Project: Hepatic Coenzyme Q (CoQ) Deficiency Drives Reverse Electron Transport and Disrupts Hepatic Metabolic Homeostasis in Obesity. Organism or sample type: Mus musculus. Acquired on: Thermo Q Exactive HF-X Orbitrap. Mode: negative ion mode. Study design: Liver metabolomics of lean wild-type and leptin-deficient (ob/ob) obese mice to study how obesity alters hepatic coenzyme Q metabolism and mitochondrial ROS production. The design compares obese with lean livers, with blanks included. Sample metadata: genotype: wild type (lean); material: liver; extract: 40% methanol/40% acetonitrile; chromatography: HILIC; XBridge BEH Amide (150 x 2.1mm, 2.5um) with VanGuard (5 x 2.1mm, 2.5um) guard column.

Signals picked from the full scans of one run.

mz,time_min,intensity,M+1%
158.910,6.38,3.7e5,-
154.948,6.38,2.7e5,-
114.921,6.38,2.6e5,-
156.997,6.38,2.0e5,-
134.866,6.40,8.5e6,-
132.868,6.40,7.6e6,-
136.863,6.40,3.0e6,-
138.860,6.40,3.6e5,-
230.766,6.42,4.8e5,-
232.764,6.44,8.8e5,-
234.762,6.44,5.5e5,-
220.119,6.44,3.3e5,9
146.082,6.44,1.9e5,-
236.759,6.44,1.7e5,-
245.043,6.49,3.4e5,5
130.051,6.58,2.6e5,5
194.906,6.72,2.6e5,-
246.981,6.72,1.7e5,5
116.929,6.76,4.4e5,-
204.971,6.76,2.4e5,-
195.051,6.83,5.1e7,7
413.091,6.83,3.2e5,11
217.033,6.83,2.9e5,5
177.041,6.83,2.7e5,5
277.054,6.83,2.3e5,8
341.109,6.88,1.2e6,11
537.167,6.88,9.9e5,18
401.130,6.88,7.5e5,15
292.950,6.88,2.8e5,8
74.025,6.90,1.6e6,2
156.028,6.90,2.6e5,6
134.866,6.94,3.6e6,-
132.868,6.94,3.3e6,-
118.051,6.96,1.0e6,4
232.764,6.96,8.0e5,-
234.762,6.96,5.3e5,-
230.766,6.96,5.1e5,-
158.911,6.98,1.8e5,-
136.863,7.01,9.3e5,-
193.036,7.01,2.1e5,8
176.950,7.03,1.3e6,-
236.916,7.03,1.0e6,-
240.908,7.03,7.8e5,-
234.921,7.03,3.0e5,-
239.911,7.03,1.8e5,-
179.945,7.03,1.7e5,-
178.945,7.05,1.9e6,-
238.912,7.05,1.3e6,-
180.941,7.05,9.7e5,-
318.885,7.05,3.9e5,20
204.971,7.05,2.3e5,-
296.937,7.05,2.2e5,-
316.889,7.05,2.0e5,17
172.958,7.16,5.6e5,-
145.062,7.27,2.9e7,6
313.113,7.27,1.9e6,9
127.051,7.27,1.6e6,5
167.044,7.27,9.8e5,5
227.065,7.27,8.4e5,7
128.035,7.27,7.8e5,5
146.059,7.27,2.0e5,11
481.164,7.27,1.9e5,18
335.095,7.27,1.7e5,12
323.019,7.27,1.7e5,-
117.019,7.29,1.8e5,4
161.046,7.31,3.2e5,5
115.004,7.33,3.9e5,4
249.047,7.35,2.9e5,9
186.104,7.38,1.1e6,-
245.845,7.38,5.9e5,3
112.923,7.38,3.1e5,-
174.954,7.38,2.4e5,-
249.841,7.38,1.9e5,-
121.030,7.38,1.9e5,-
158.911,7.38,1.7e5,-
269.889,7.38,1.7e5,-
98.972,7.40,2.6e6,-
76.970,7.40,1.9e5,-
100.968,7.40,1.8e5,-
402.165,7.44,2.9e5,11
316.117,7.46,1.5e7,11
242.080,7.46,4.6e6,8
318.096,7.46,7.4e5,10
398.120,7.46,3.9e5,14
253.010,7.46,3.7e5,6
573.220,7.46,3.1e5,21
223.799,7.46,2.5e5,-
221.801,7.46,2.0e5,-
256.096,7.46,1.7e5,-
171.007,7.48,9.0e5,3
123.902,7.48,4.2e5,-
122.970,7.48,2.9e5,-
197.022,7.48,1.7e5,-
192.989,7.50,2.3e5,-
272.086,7.50,2.1e5,-
104.035,7.52,3.5e6,3
135.030,7.52,4.6e5,6
231.060,7.52,2.2e5,-
101.061,7.52,2.1e5,-
176.949,7.59,1.2e6,-
